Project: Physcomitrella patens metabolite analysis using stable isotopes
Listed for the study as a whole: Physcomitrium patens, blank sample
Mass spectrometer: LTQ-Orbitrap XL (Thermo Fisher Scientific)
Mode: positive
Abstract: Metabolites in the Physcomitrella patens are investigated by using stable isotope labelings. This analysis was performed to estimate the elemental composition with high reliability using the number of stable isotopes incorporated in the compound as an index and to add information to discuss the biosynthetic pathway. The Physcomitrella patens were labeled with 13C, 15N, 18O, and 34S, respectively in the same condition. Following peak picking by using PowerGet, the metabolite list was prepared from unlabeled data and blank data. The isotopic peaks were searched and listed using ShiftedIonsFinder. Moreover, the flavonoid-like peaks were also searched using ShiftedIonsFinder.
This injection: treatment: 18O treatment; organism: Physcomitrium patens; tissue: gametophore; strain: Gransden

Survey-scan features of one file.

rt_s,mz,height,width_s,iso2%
592,220.118,3.0e4,9,-
592,367.117,2.8e4,9,-
592,250.038,2.4e4,17,-
592,505.176,2.2e4,9,-
592,604.157,2.2e4,9,-
592,217.106,2.2e4,9,-
592,378.151,2.1e4,6,-
592,149.100,2.1e4,6,-
592,739.250,2.1e4,9,-
592,1297.430,1.9e4,6,-
592,267.606,1.8e4,6,-
594,680.224,6.2e4,11,-
594,259.140,6.2e4,14,-
594,663.198,5.5e4,11,-
594,982.330,4.9e4,9,-
594,901.303,4.5e4,9,-
594,990.843,2.9e4,9,-
594,909.817,2.8e4,9,-
594,354.140,2.2e4,7,-
594,278.036,2.1e4,11,-
594,999.356,2.0e4,7,-
594,828.790,1.9e4,9,-
594,337.113,1.8e4,7,-
594,566.165,1.7e4,9,-
594,918.330,1.7e4,9,-
598,184.986,2.9e4,12,-
598,237.977,2.8e4,10,-
601,111.020,3.5e4,10,-
603,691.289,2.4e4,15,-
603,174.149,1.8e4,19,-
606,175.024,1.6e5,15,-
606,287.980,7.9e4,17,10
606,337.975,6.2e4,20,-
606,437.973,4.8e4,12,-
606,262.998,3.7e4,15,-
606,215.016,3.6e4,12,-
606,438.981,3.0e4,12,-
606,291.951,3.0e4,17,-
606,279.575,2.8e4,12,-
606,147.029,2.8e4,12,-
606,409.019,2.8e4,12,-
606,230.990,2.5e4,12,-
606,242.982,2.3e4,15,-
608,256.129,1.5e5,12,7
608,278.573,1.2e5,15,-
608,130.050,9.3e4,10,-
608,107.070,7.7e4,15,-
608,163.133,5.7e4,44,-
608,124.097,4.4e4,12,-
608,309.022,2.3e4,17,-
608,238.092,2.0e4,12,-
613,240.079,1.9e4,10,-
616,182.985,9.4e4,60,-
618,171.149,1.2e5,38,-
618,141.959,9.3e4,10,-
618,276.101,3.8e4,69,-
618,420.020,2.1e4,13,-
621,209.024,1.9e4,253,-
623,314.145,1.1e5,13,17
623,135.065,4.0e4,13,-
626,283.135,3.5e4,44,-
634,186.956,1.4e5,54,-
634,141.959,1.0e5,36,-
634,158.003,8.9e4,13,-
634,191.954,5.8e4,67,-
634,227.035,5.4e4,164,-
634,184.986,3.1e4,10,-
634,112.018,1.7e4,10,-
637,170.081,8.5e4,16,-
642,202.180,9.1e4,16,-
642,154.159,1.9e4,274,-
645,171.149,1.1e5,10,-
645,292.133,3.1e4,13,-
650,259.093,2.9e4,10,-
650,320.996,2.4e4,13,-
650,133.515,1.9e4,13,-
652,158.003,8.9e4,38,-
652,328.160,8.5e4,13,3
652,283.102,5.2e4,13,-
652,121.050,4.7e4,15,-
652,305.084,3.7e4,13,-
655,274.176,2.3e4,13,-
665,663.247,1.9e4,20,-
668,388.181,2.1e4,15,-
670,182.985,9.7e4,54,-
670,163.133,5.9e4,59,-
672,141.959,9.8e4,33,-
672,613.159,6.2e4,15,35
672,309.087,4.2e4,15,-
675,518.172,6.2e4,15,5
675,177.039,2.1e4,15,-
688,284.134,2.9e4,26,15
690,119.107,6.2e4,123,-
690,149.045,4.2e4,158,-
690,358.134,2.7e4,16,-
696,283.135,2.3e4,13,-
698,251.124,1.8e4,67,-
701,141.959,9.3e4,124,-
704,158.003,8.7e4,18,-
704,111.020,7.3e4,10,-
